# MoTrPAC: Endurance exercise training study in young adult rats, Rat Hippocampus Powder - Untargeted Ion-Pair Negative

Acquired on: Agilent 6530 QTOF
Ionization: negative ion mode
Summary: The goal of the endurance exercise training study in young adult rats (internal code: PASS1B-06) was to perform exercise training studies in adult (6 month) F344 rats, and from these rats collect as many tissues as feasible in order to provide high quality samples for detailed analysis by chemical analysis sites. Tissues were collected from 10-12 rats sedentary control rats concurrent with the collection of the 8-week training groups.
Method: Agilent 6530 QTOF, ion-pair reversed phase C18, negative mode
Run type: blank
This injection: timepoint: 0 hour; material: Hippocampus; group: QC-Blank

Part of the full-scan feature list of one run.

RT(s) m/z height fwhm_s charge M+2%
841 823.056 1.7e3 4 - -
841 735.027 1.5e3 5 - -
841 665.020 1.2e3 10 - -
841 762.051 1.2e3 6 - -
841 1042.054 8.7e2 5 - -
841 1072.066 8.0e2 9 - -
841 917.038 7.9e2 6 - -
842 1195.067 1.9e3 14 1 -
842 1087.052 1.5e3 12 - -
842 1111.060 1.4e3 11 - -
842 401.336 1.4e3 8 - -
842 1186.079 1.3e3 11 - -
842 781.031 1.2e3 11 - -
842 1023.056 1.2e3 22 - -
842 969.039 1.2e3 12 - -
842 718.034 1.1e3 14 - -
842 1031.048 1.1e3 19 - -
842 767.023 1.1e3 6 - -
842 390.312 1.0e3 6 - -
843 1002.049 1.5e3 12 - -
843 985.021 1.4e3 15 - -
843 675.018 1.3e3 8 - -
843 1053.037 1.3e3 7 - -
843 1057.048 1.2e3 16 - -
843 834.047 1.1e3 12 - -
843 940.067 1.1e3 7 - -
843 1015.040 1.1e3 14 - -
843 727.032 1.1e3 8 - -
843 961.043 1.0e3 15 - -
843 1106.053 1.0e3 6 - -
843 944.061 9.9e2 14 - -
843 733.028 9.5e2 8 - -
843 1052.065 8.2e2 8 - -
843 966.071 7.9e2 12 - -
843 896.049 7.9e2 8 - -
844 1059.042 1.7e3 15 - -
844 1061.053 1.6e3 9 - -
844 1063.056 1.4e3 10 - -
844 982.045 1.2e3 10 - -
844 812.020 1.1e3 14 - -
844 513.991 1.0e3 12 - -
844 100.933 9.0e2 30 - -
844 855.042 8.3e2 7 - -
845 956.026 8.6e2 6 - -
846 1133.047 2.0e3 17 - -
846 496.311 1.8e3 18 - -
846 1124.058 1.7e3 9 1 -
846 1101.046 1.6e3 23 - -
846 1035.042 1.4e3 16 1 -
846 1144.062 1.3e3 7 - -
846 939.034 1.2e3 16 - -
846 1034.057 1.2e3 19 - -
846 542.318 1.2e3 10 - -
846 991.045 1.1e3 13 - -
846 999.042 1.1e3 19 - -
846 402.298 1.0e3 12 - -
846 952.064 9.6e2 7 - -
847 1129.058 1.8e3 16 1 -
847 1075.049 1.8e3 10 - -
847 1071.049 1.7e3 17 - -
847 1041.035 1.5e3 19 - -
847 1025.058 1.4e3 14 - -
847 1056.054 1.3e3 12 - -
847 1066.051 1.1e3 10 - -
847 1164.065 1.1e3 8 - -
847 705.003 1.0e3 10 - -
847 815.028 1.0e3 6 - -
847 994.066 9.8e2 7 - -
847 887.026 7.4e2 4 - -
848 1139.055 2.0e3 10 - -
848 1167.054 1.9e3 20 - -
848 1155.048 1.7e3 15 - -
848 1073.048 1.7e3 11 - -
848 1109.046 1.7e3 18 - -
848 1045.041 1.5e3 8 - -
848 1081.043 1.5e3 12 - -
848 115.921 1.4e3 33 - -
848 1138.061 1.4e3 12 - -
848 1011.032 1.4e3 8 - -
848 1068.060 1.1e3 12 - -
848 1178.074 1.1e3 12 - -
848 1000.036 1.1e3 6 - -
848 947.025 1.1e3 9 - -
848 941.034 1.0e3 10 - -
848 945.027 9.7e2 15 - -
848 927.035 9.3e2 13 - -
848 481.299 9.0e2 7 - -
848 912.060 8.4e2 5 - -
848 905.034 7.7e2 4 - -
848 582.378 7.1e2 12 - -
848 598.972 6.7e2 7 - -
849 1069.041 2.0e3 17 - -
849 1143.049 1.9e3 15 - -
849 1103.048 1.9e3 16 - -
849 1171.059 1.9e3 21 - -
849 1149.056 1.9e3 25 1 -
849 1093.046 1.8e3 14 - -
849 468.286 1.8e3 19 - -
849 1087.044 1.7e3 7 1 109
849 1152.064 1.7e3 13 - -
